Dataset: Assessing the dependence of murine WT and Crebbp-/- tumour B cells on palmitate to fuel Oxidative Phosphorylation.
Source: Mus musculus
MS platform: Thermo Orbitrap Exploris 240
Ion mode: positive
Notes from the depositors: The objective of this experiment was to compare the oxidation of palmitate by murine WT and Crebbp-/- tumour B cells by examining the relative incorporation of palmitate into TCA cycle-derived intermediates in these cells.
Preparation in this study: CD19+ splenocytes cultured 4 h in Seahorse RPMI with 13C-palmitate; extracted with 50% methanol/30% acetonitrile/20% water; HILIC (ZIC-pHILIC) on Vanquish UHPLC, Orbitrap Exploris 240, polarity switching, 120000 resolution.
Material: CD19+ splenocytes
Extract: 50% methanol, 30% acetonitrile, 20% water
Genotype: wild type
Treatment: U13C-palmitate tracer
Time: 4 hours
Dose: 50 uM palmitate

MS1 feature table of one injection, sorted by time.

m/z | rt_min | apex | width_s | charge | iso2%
519.325 | 1.56 | 3.0e5 | 10 | - | -
172.133 | 1.56 | 3.0e5 | 7 | - | -
180.102 | 1.56 | 2.0e5 | 17 | - | -
432.391 | 1.56 | 1.8e5 | 5 | - | -
186.132 | 1.56 | 1.7e5 | 5 | - | -
256.166 | 1.56 | 1.7e5 | 5 | - | -
262.144 | 1.56 | 1.6e5 | 8 | - | -
747.591 | 1.56 | 1.5e5 | 13 | - | -
288.144 | 1.56 | 1.4e5 | 5 | - | -
199.133 | 1.56 | 1.3e5 | 18 | - | -
268.154 | 1.56 | 8.8e4 | 7 | - | -
228.123 | 1.58 | 1.0e6 | 4 | - | -
505.222 | 1.58 | 9.2e5 | 4 | - | -
195.123 | 1.58 | 8.7e5 | 4 | - | -
422.185 | 1.58 | 6.2e5 | 5 | - | -
256.175 | 1.58 | 5.1e5 | 3 | - | -
506.206 | 1.58 | 4.5e5 | 3 | - | -
394.190 | 1.58 | 3.6e5 | 4 | - | -
170.118 | 1.58 | 3.5e5 | 4 | - | -
183.102 | 1.58 | 2.8e5 | 6 | - | -
288.217 | 1.58 | 2.8e5 | 4 | - | -
332.243 | 1.58 | 2.8e5 | 4 | - | -
188.128 | 1.58 | 2.7e5 | 4 | - | -
360.275 | 1.58 | 2.6e5 | 3 | - | -
146.118 | 1.58 | 2.3e5 | 5 | - | -
318.155 | 1.58 | 1.9e5 | 4 | - | -
171.102 | 1.58 | 1.8e5 | 7 | - | -
244.118 | 1.58 | 1.5e5 | 19 | - | -
204.123 | 1.58 | 1.5e5 | 5 | - | -
316.285 | 1.58 | 1.4e5 | 11 | - | -
261.121 | 1.58 | 1.4e5 | 9 | - | -
198.112 | 1.58 | 1.3e5 | 9 | - | -
181.122 | 1.58 | 1.2e5 | 5 | - | -
315.301 | 1.58 | 1.1e5 | 27 | - | -
192.159 | 1.59 | 9.2e5 | 9 | - | -
260.186 | 1.59 | 8.6e5 | 4 | - | -
186.112 | 1.59 | 4.5e5 | 14 | - | -
210.112 | 1.59 | 2.5e5 | 10 | - | -
438.179 | 1.59 | 2.4e5 | 6 | - | -
410.185 | 1.59 | 2.2e5 | 5 | - | -
396.169 | 1.59 | 1.9e5 | 5 | - | -
281.149 | 1.59 | 1.7e5 | 5 | - | -
154.086 | 1.59 | 1.5e5 | 12 | - | -
184.091 | 1.59 | 1.4e5 | 5 | - | -
554.734 | 1.59 | 1.1e5 | 8 | - | -
200.128 | 1.59 | 1.0e5 | 9 | - | -
110.065 | 1.61 | 6.5e5 | 9 | - | -
385.197 | 1.61 | 3.2e5 | 8 | - | -
198.124 | 1.61 | 2.9e5 | 5 | - | -
187.108 | 1.61 | 2.3e5 | 15 | - | -
524.216 | 1.61 | 2.2e5 | 6 | - | -
312.144 | 1.61 | 1.6e5 | 5 | - | -
326.160 | 1.61 | 1.5e5 | 8 | - | -
421.200 | 1.61 | 1.4e5 | 8 | - | -
245.150 | 1.61 | 1.4e5 | 15 | - | -
208.133 | 1.61 | 1.4e5 | 39 | - | -
532.720 | 1.61 | 1.3e5 | 6 | 2 | -
142.086 | 1.61 | 1.2e5 | 10 | - | -
615.262 | 1.61 | 1.2e5 | 9 | - | -
229.061 | 1.61 | 1.0e5 | 24 | - | -
280.121 | 1.62 | 3.8e5 | 9 | - | -
246.134 | 1.62 | 2.3e5 | 10 | - | -
88.076 | 1.62 | 2.0e5 | 18 | - | -
172.110 | 1.62 | 1.2e5 | 12 | - | -
480.316 | 1.62 | 1.2e5 | 5 | - | -
172.097 | 1.64 | 8.6e5 | 5 | 1 | -
578.274 | 1.64 | 4.3e5 | 16 | 1 | -
151.097 | 1.64 | 4.2e5 | 15 | - | -
246.170 | 1.64 | 4.0e5 | 6 | - | -
353.266 | 1.64 | 3.2e5 | 10 | - | -
231.134 | 1.64 | 3.1e5 | 17 | - | -
206.139 | 1.64 | 1.9e5 | 7 | - | -
452.285 | 1.64 | 1.9e5 | 13 | - | -
300.645 | 1.64 | 1.8e5 | 10 | - | -
212.052 | 1.64 | 1.4e5 | 17 | - | -
242.100 | 1.64 | 1.2e5 | 7 | - | -
384.213 | 1.64 | 1.2e5 | 12 | - | -
610.265 | 1.64 | 8.9e4 | 4 | - | -
711.575 | 1.64 | 8.6e4 | 9 | - | -
128.071 | 1.64 | 7.6e4 | 20 | - | -
212.102 | 1.65 | 7.4e5 | 20 | - | -
213.092 | 1.65 | 3.5e5 | 18 | - | -
213.123 | 1.65 | 3.4e5 | 22 | - | -
160.097 | 1.65 | 2.3e5 | 19 | - | -
120.066 | 1.65 | 1.7e5 | 23 | - | -
157.097 | 1.65 | 9.9e4 | 11 | - | -
582.273 | 1.65 | 8.8e4 | 12 | - | -
234.085 | 1.65 | 8.5e4 | 8 | - | -
429.198 | 1.65 | 8.2e4 | 5 | - | -
214.107 | 1.65 | 7.6e4 | 5 | - | -
382.201 | 1.67 | 7.3e5 | 14 | - | -
339.621 | 1.67 | 4.8e5 | 23 | - | -
216.066 | 1.67 | 3.9e5 | 18 | - | -
381.298 | 1.67 | 3.6e5 | 10 | 1 | -
193.095 | 1.67 | 3.3e5 | 14 | - | -
291.640 | 1.67 | 2.8e5 | 14 | 2 | -
867.341 | 1.67 | 2.3e5 | 11 | - | -
168.069 | 1.67 | 1.6e5 | 19 | - | -
102.055 | 1.67 | 1.6e5 | 23 | - | -
113.071 | 1.67 | 1.3e5 | 15 | - | -
439.211 | 1.67 | 1.2e5 | 13 | - | -
215.103 | 1.67 | 1.2e5 | 17 | - | -
223.144 | 1.67 | 1.1e5 | 17 | - | -
261.160 | 1.67 | 1.0e5 | 10 | - | -
176.092 | 1.67 | 9.5e4 | 22 | - | -
236.128 | 1.67 | 9.4e4 | 10 | - | -
129.066 | 1.67 | 8.9e4 | 13 | - | -
539.227 | 1.67 | 7.3e4 | 9 | - | -
222.149 | 1.67 | 7.3e4 | 10 | - | -
80.037 | 1.67 | 6.3e4 | 19 | - | -
282.279 | 1.67 | 6.2e4 | 5 | - | -
203.085 | 1.67 | 6.0e4 | 23 | - | -
397.184 | 1.67 | 6.0e4 | 6 | - | -
86.060 | 1.68 | 4.7e5 | 26 | - | -
276.181 | 1.68 | 1.8e5 | 7 | - | -
658.248 | 1.68 | 1.6e5 | 15 | - | -
168.123 | 1.68 | 1.4e5 | 12 | - | -
152.047 | 1.68 | 1.4e5 | 26 | - | -
299.160 | 1.68 | 1.3e5 | 15 | - | -
592.386 | 1.68 | 1.3e5 | 16 | - | -
282.201 | 1.68 | 1.3e5 | 4 | - | -
447.691 | 1.68 | 1.2e5 | 11 | - | -
235.076 | 1.68 | 9.9e4 | 5 | - | -
772.623 | 1.68 | 8.6e4 | 18 | - | -
139.018 | 1.68 | 8.4e4 | 21 | - | -
236.168 | 1.68 | 6.9e4 | 6 | - | -
232.154 | 1.70 | 6.0e5 | 7 | 1 | -
97.991 | 1.70 | 1.0e5 | 19 | - | -
166.975 | 1.70 | 1.0e5 | 16 | - | -
275.091 | 1.70 | 7.8e4 | 15 | - | -
146.980 | 1.70 | 6.4e4 | 15 | - | -
146.081 | 1.70 | 4.4e4 | 7 | - | -
213.095 | 1.71 | 8.7e5 | 22 | - | -
212.138 | 1.71 | 1.6e5 | 23 | - | -
383.205 | 1.71 | 1.4e5 | 13 | - | -
401.195 | 1.71 | 1.4e5 | 12 | - | -
212.110 | 1.71 | 1.3e5 | 8 | - | -
551.211 | 1.71 | 1.3e5 | 17 | 2 | -
235.077 | 1.71 | 9.1e4 | 13 | - | -
234.069 | 1.71 | 8.5e4 | 22 | - | -
223.116 | 1.71 | 6.3e4 | 21 | - | -
214.099 | 1.73 | 9.1e5 | 22 | - | -
340.123 | 1.73 | 1.4e5 | 21 | - | -
128.082 | 1.73 | 1.2e5 | 18 | - | -
158.096 | 1.73 | 1.0e5 | 19 | - | -
440.149 | 1.73 | 9.1e4 | 11 | - | -
249.123 | 1.73 | 7.7e4 | 16 | - | -
196.112 | 1.73 | 7.5e4 | 16 | - | -
271.165 | 1.73 | 6.7e4 | 30 | - | -
265.118 | 1.73 | 5.9e4 | 11 | - | -
212.049 | 1.73 | 5.4e4 | 4 | - | -
212.086 | 1.74 | 4.0e5 | 12 | - | -
467.147 | 1.74 | 1.2e5 | 20 | - | -
634.271 | 1.74 | 7.4e4 | 15 | - | -
72.917 | 1.74 | 4.7e4 | 8 | - | -
162.076 | 1.74 | 4.4e4 | 34 | - | -
212.106 | 1.76 | 1.4e5 | 20 | - | -
144.982 | 1.76 | 1.4e5 | 25 | - | -
187.127 | 1.76 | 1.2e5 | 27 | - | -
216.095 | 1.76 | 6.5e4 | 8 | - | -
613.866 | 1.76 | 6.0e4 | 8 | - | -
143.082 | 1.76 | 6.0e4 | 22 | - | -
117.102 | 1.76 | 5.6e4 | 10 | - | -
212.100 | 1.77 | 7.2e5 | 15 | - | -
461.139 | 1.77 | 3.1e5 | 12 | - | -
291.069 | 1.77 | 1.3e5 | 15 | - | -
256.059 | 1.77 | 1.3e5 | 31 | - | -
600.284 | 1.77 | 7.9e4 | 10 | - | -
290.035 | 1.77 | 7.8e4 | 15 | - | -
814.632 | 1.77 | 5.6e4 | 10 | - | -
196.097 | 1.77 | 5.1e4 | 6 | - | -
192.138 | 1.79 | 9.7e5 | 23 | - | -
425.179 | 1.79 | 2.4e5 | 23 | - | -
101.071 | 1.79 | 2.3e5 | 6 | - | -
126.103 | 1.79 | 1.2e5 | 10 | - | -
251.054 | 1.79 | 1.1e5 | 22 | - | -
405.173 | 1.79 | 9.6e4 | 15 | - | -
323.175 | 1.79 | 9.1e4 | 18 | - | -
456.156 | 1.79 | 8.5e4 | 16 | - | -
154.044 | 1.79 | 7.6e4 | 16 | - | -
296.052 | 1.79 | 5.5e4 | 28 | - | -
215.158 | 1.79 | 4.5e4 | 7 | - | -
194.102 | 1.79 | 4.5e4 | 34 | - | -
802.656 | 1.79 | 4.2e4 | 6 | - | -
424.187 | 1.81 | 3.7e5 | 18 | 1 | -
550.709 | 1.81 | 3.1e5 | 15 | - | -
445.667 | 1.81 | 1.7e5 | 16 | - | -
253.216 | 1.81 | 5.0e4 | 49 | - | -
172.097 | 1.82 | 1.0e6 | 21 | - | -
212.089 | 1.82 | 6.8e5 | 9 | - | -
427.154 | 1.82 | 1.6e5 | 15 | - | -
396.216 | 1.82 | 1.3e5 | 19 | - | -
564.354 | 1.82 | 1.2e5 | 15 | - | -
252.049 | 1.82 | 1.1e5 | 17 | - | -
788.544 | 1.82 | 8.2e4 | 53 | - | -
128.954 | 1.82 | 8.1e4 | 15 | - | -
271.227 | 1.82 | 6.5e4 | 51 | - | -
226.994 | 1.82 | 5.3e4 | 19 | - | -
299.258 | 1.82 | 4.4e4 | 45 | - | -
218.139 | 1.84 | 1.8e5 | 14 | - | -
156.081 | 1.84 | 1.8e5 | 21 | - | -
340.619 | 1.84 | 6.8e4 | 23 | - | -
442.657 | 1.84 | 5.4e4 | 7 | - | -
261.121 | 1.84 | 5.2e4 | 10 | - | -
390.322 | 1.84 | 4.5e4 | 8 | - | -
371.316 | 1.85 | 2.6e5 | 53 | 1 | -
212.108 | 1.85 | 1.2e5 | 21 | - | -
212.034 | 1.85 | 1.2e5 | 37 | - | -
448.164 | 1.85 | 7.5e4 | 9 | - | -
168.096 | 1.85 | 5.8e4 | 16 | - | -
212.117 | 1.85 | 5.7e4 | 16 | - | -
212.121 | 1.85 | 4.2e4 | 6 | - | -
123.040 | 1.87 | 8.0e4 | 21 | - | -
388.342 | 1.88 | 1.1e5 | 20 | - | -
212.110 | 1.88 | 6.1e4 | 14 | - | -
110.060 | 1.90 | 1.1e5 | 25 | - | -
234.071 | 1.90 | 5.9e4 | 6 | - | -
227.175 | 1.90 | 5.5e4 | 9 | - | -
302.305 | 1.90 | 4.3e4 | 19 | - | -
400.342 | 1.91 | 3.4e5 | 5 | - | -
518.322 | 1.91 | 2.8e5 | 5 | 1 | -
522.356 | 1.91 | 1.3e5 | 4 | - | -
372.311 | 1.91 | 1.2e5 | 9 | - | -
453.344 | 1.91 | 9.3e4 | 5 | - | -
300.202 | 1.91 | 8.8e4 | 5 | - | -
707.428 | 1.91 | 8.5e4 | 4 | - | -
343.296 | 1.91 | 8.3e4 | 4 | - | -
812.544 | 1.91 | 8.1e4 | 24 | - | -
434.244 | 1.91 | 5.7e4 | 5 | - | -
186.222 | 1.91 | 5.5e4 | 38 | - | -
344.280 | 1.91 | 5.5e4 | 8 | - | -
790.537 | 1.91 | 5.1e4 | 10 | - | -
338.342 | 1.91 | 4.6e4 | 34 | - | -
776.559 | 1.91 | 4.2e4 | 6 | - | -
262.144 | 1.91 | 4.1e4 | 5 | - | -
770.564 | 1.91 | 4.0e4 | 6 | - | -
419.316 | 1.93 | 7.5e4 | 68 | - | -
219.142 | 1.93 | 6.3e4 | 13 | - | -
812.653 | 1.94 | 1.3e5 | 23 | 1 | -
212.089 | 1.96 | 2.9e5 | 19 | - | -
181.026 | 1.96 | 2.4e5 | 23 | - | -
239.106 | 1.96 | 1.4e5 | 21 | - | -
326.378 | 1.97 | 5.4e5 | 20 | 1 | -
252.049 | 1.99 | 5.9e4 | 8 | - | -
198.052 | 2.01 | 9.4e4 | 18 | - | -
298.097 | 2.01 | 8.3e4 | 13 | - | -
235.077 | 2.02 | 5.4e4 | 10 | - | -
123.055 | 2.04 | 7.2e5 | 18 | 1 | -
96.045 | 2.04 | 1.6e5 | 37 | - | -
188.092 | 2.04 | 1.1e5 | 40 | - | -
789.548 | 2.04 | 4.0e4 | 29 | - | -
134.081 | 2.07 | 5.3e4 | 25 | - | -
627.116 | 2.08 | 6.1e4 | 29 | - | -
416.028 | 2.13 | 4.9e4 | 34 | - | -
434.039 | 2.19 | 6.0e4 | 41 | - | -
85.076 | 2.25 | 8.0e5 | 4 | - | -
103.087 | 2.25 | 5.2e5 | 4 | - | -
74.060 | 2.25 | 4.5e5 | 4 | - | -
98.071 | 2.25 | 2.9e5 | 4 | - | -
405.200 | 2.25 | 2.5e5 | 46 | 1 | -
101.071 | 2.25 | 2.0e5 | 4 | - | -
87.055 | 2.25 | 4.5e4 | 7 | - | -
421.174 | 2.29 | 4.1e4 | 32 | - | -
182.085 | 2.33 | 4.8e4 | 30 | - | -
328.202 | 2.35 | 4.4e4 | 32 | - | -
316.069 | 2.36 | 7.0e4 | 34 | - | -
295.227 | 2.36 | 5.4e4 | 62 | - | -
425.362 | 2.38 | 8.3e4 | 107 | - | -
255.232 | 2.38 | 7.2e4 | 88 | - | -
213.185 | 2.38 | 5.7e4 | 41 | - | -
392.288 | 2.38 | 4.9e4 | 45 | - | -
264.159 | 2.38 | 4.4e4 | 29 | - | -
211.169 | 2.39 | 7.8e4 | 143 | - | -
253.180 | 2.39 | 5.0e4 | 86 | - | -
98.071 | 2.41 | 6.4e5 | 3 | - | -
103.087 | 2.41 | 5.6e5 | 3 | - | -
74.060 | 2.41 | 4.0e5 | 4 | - | -
124.087 | 2.41 | 3.9e5 | 4 | - | -
101.071 | 2.41 | 3.3e5 | 3 | - | -
100.078 | 2.41 | 8.1e4 | 16 | - | -
225.185 | 2.41 | 6.0e4 | 44 | - | -
108.081 | 2.42 | 5.9e5 | 4 | - | -
269.248 | 2.42 | 7.8e4 | 85 | - | -
237.185 | 2.42 | 6.1e4 | 22 | - | -
197.154 | 2.42 | 5.9e4 | 40 | - | -
394.046 | 2.42 | 5.0e4 | 40 | - | -
300.253 | 2.42 | 4.9e4 | 25 | - | -
242.158 | 2.42 | 4.7e4 | 34 | - | -
283.190 | 2.42 | 4.4e4 | 29 | - | -
368.264 | 2.42 | 4.1e4 | 17 | - | -
414.260 | 2.42 | 4.1e4 | 10 | - | -
137.107 | 2.44 | 4.5e5 | 19 | 1 | -
300.290 | 2.44 | 2.1e5 | 15 | 1 | -
151.123 | 2.44 | 1.7e5 | 16 | - | -
225.148 | 2.44 | 7.0e4 | 46 | - | -
149.060 | 2.44 | 6.3e4 | 55 | - | -
282.279 | 2.44 | 5.4e4 | 12 | - | -
183.138 | 2.44 | 4.4e4 | 35 | - | -
332.149 | 2.46 | 1.2e5 | 88 | - | -
267.174 | 2.46 | 5.4e4 | 111 | - | -
241.180 | 2.47 | 1.2e5 | 32 | - | -
297.242 | 2.47 | 1.0e5 | 62 | - | -
211.133 | 2.47 | 6.4e4 | 31 | - | -
272.222 | 2.47 | 6.3e4 | 43 | - | -
680.481 | 2.47 | 4.5e4 | 27 | - | -
613.182 | 2.47 | 4.5e4 | 34 | - | -
168.066 | 2.47 | 4.2e4 | 6 | - | -
401.248 | 2.49 | 3.1e5 | 29 | - | -
215.128 | 2.49 | 9.4e4 | 15 | - | -
408.368 | 2.49 | 9.1e4 | 28 | - | -
238.092 | 2.49 | 8.5e4 | 35 | - | -
686.201 | 2.49 | 8.5e4 | 33 | - | -
161.103 | 2.49 | 8.3e4 | 8 | - | -
229.143 | 2.49 | 7.5e4 | 25 | - | -
420.332 | 2.49 | 6.1e4 | 24 | - | -
311.258 | 2.49 | 4.4e4 | 30 | - | -
124.087 | 2.50 | 8.8e5 | 4 | - | -
103.087 | 2.50 | 5.1e5 | 4 | - | -
101.071 | 2.50 | 4.4e5 | 4 | - | -
99.055 | 2.50 | 1.6e5 | 5 | - | -
394.353 | 2.50 | 1.4e5 | 37 | - | -
312.326 | 2.50 | 9.8e4 | 57 | - | -
140.082 | 2.50 | 8.1e4 | 6 | - | -
128.082 | 2.50 | 7.7e4 | 4 | - | -
452.395 | 2.50 | 6.7e4 | 44 | - | -
79.029 | 2.50 | 4.4e4 | 36 | - | -
337.184 | 2.50 | 4.1e4 | 17 | - | -
332.186 | 2.52 | 1.7e5 | 215 | - | -
343.154 | 2.52 | 1.4e5 | 58 | - | -
101.035 | 2.52 | 1.2e5 | 6 | - | -
424.363 | 2.52 | 1.1e5 | 17 | - | -
612.181 | 2.52 | 1.0e5 | 25 | - | -
331.202 | 2.52 | 9.9e4 | 27 | - | -
315.123 | 2.52 | 9.6e4 | 136 | - | -
364.342 | 2.52 | 8.5e4 | 26 | - | -
227.200 | 2.52 | 7.4e4 | 137 | - | -
336.311 | 2.52 | 6.9e4 | 31 | - | -
256.175 | 2.52 | 6.5e4 | 11 | - | -
189.139 | 2.52 | 6.2e4 | 18 | - | -
614.484 | 2.52 | 5.6e4 | 15 | - | -
764.523 | 2.52 | 4.9e4 | 17 | - | -
361.176 | 2.52 | 4.8e4 | 21 | - | -
322.191 | 2.52 | 4.5e4 | 14 | - | -
100.078 | 2.52 | 4.4e4 | 9 | - | -
386.229 | 2.52 | 4.2e4 | 11 | - | -
298.274 | 2.52 | 4.1e4 | 16 | - | -
243.207 | 2.52 | 4.1e4 | 10 | - | -
214.180 | 2.52 | 4.0e4 | 27 | - | -
811.669 | 2.53 | 3.6e5 | 19 | 1 | -
165.147 | 2.53 | 2.4e5 | 19 | - | -
384.221 | 2.53 | 1.8e5 | 55 | - | -
151.087 | 2.53 | 1.8e5 | 15 | - | -
109.084 | 2.53 | 1.6e5 | 9 | - | -
226.159 | 2.53 | 1.1e5 | 30 | - | -
482.405 | 2.53 | 1.1e5 | 28 | - | -
181.134 | 2.53 | 1.0e5 | 15 | - | -
719.629 | 2.53 | 9.4e4 | 12 | - | -
309.227 | 2.53 | 5.4e4 | 21 | - | -
271.118 | 2.53 | 4.7e4 | 14 | - | -
285.185 | 2.53 | 4.5e4 | 36 | - | -
703.575 | 2.55 | 8.3e5 | 12 | 1 | 7
813.685 | 2.55 | 6.9e5 | 15 | 1 | 17
536.166 | 2.55 | 6.5e5 | 16 | 1 | 27
123.092 | 2.55 | 6.2e5 | 10 | 1 | -
388.197 | 2.55 | 2.4e5 | 10 | - | -
336.181 | 2.55 | 1.9e5 | 17 | - | -
165.102 | 2.55 | 1.6e5 | 25 | - | -
251.103 | 2.55 | 1.4e5 | 27 | - | -
438.379 | 2.55 | 1.3e5 | 30 | - | -
255.196 | 2.55 | 1.2e5 | 38 | - | -
212.143 | 2.55 | 1.1e5 | 25 | - | -
162.105 | 2.55 | 1.1e5 | 8 | - | -
161.103 | 2.55 | 1.1e5 | 7 | - | -
243.149 | 2.55 | 8.0e4 | 26 | - | -
421.233 | 2.55 | 7.7e4 | 22 | - | -
258.153 | 2.55 | 7.3e4 | 38 | - | -
208.170 | 2.55 | 7.2e4 | 14 | - | -
570.458 | 2.55 | 6.6e4 | 20 | - | -
701.560 | 2.55 | 5.5e4 | 10 | - | -
255.159 | 2.55 | 5.3e4 | 23 | - | -
426.241 | 2.55 | 5.0e4 | 17 | - | -
400.197 | 2.55 | 4.5e4 | 8 | - | -
267.232 | 2.55 | 4.3e4 | 136 | - | -
147.089 | 2.55 | 4.1e4 | 5 | - | -
228.196 | 2.56 | 5.7e5 | 57 | 1 | -
249.206 | 2.56 | 5.5e5 | 25 | 1 | -
130.086 | 2.56 | 1.9e5 | 9 | - | -
735.683 | 2.56 | 1.5e5 | 12 | - | -
265.118 | 2.56 | 1.4e5 | 23 | - | -
350.327 | 2.56 | 1.3e5 | 31 | - | -
172.133 | 2.56 | 1.2e5 | 27 | - | -
370.186 | 2.56 | 1.2e5 | 13 | - | -
360.181 | 2.56 | 1.1e5 | 37 | - | -
283.227 | 2.56 | 1.0e5 | 52 | - | -
104.107 | 2.56 | 9.2e4 | 21 | - | -
318.170 | 2.56 | 8.4e4 | 17 | - | -
300.202 | 2.56 | 8.2e4 | 14 | - | -
251.185 | 2.56 | 8.2e4 | 20 | - | -
223.169 | 2.56 | 7.4e4 | 32 | - | -
405.223 | 2.56 | 7.1e4 | 14 | - | -
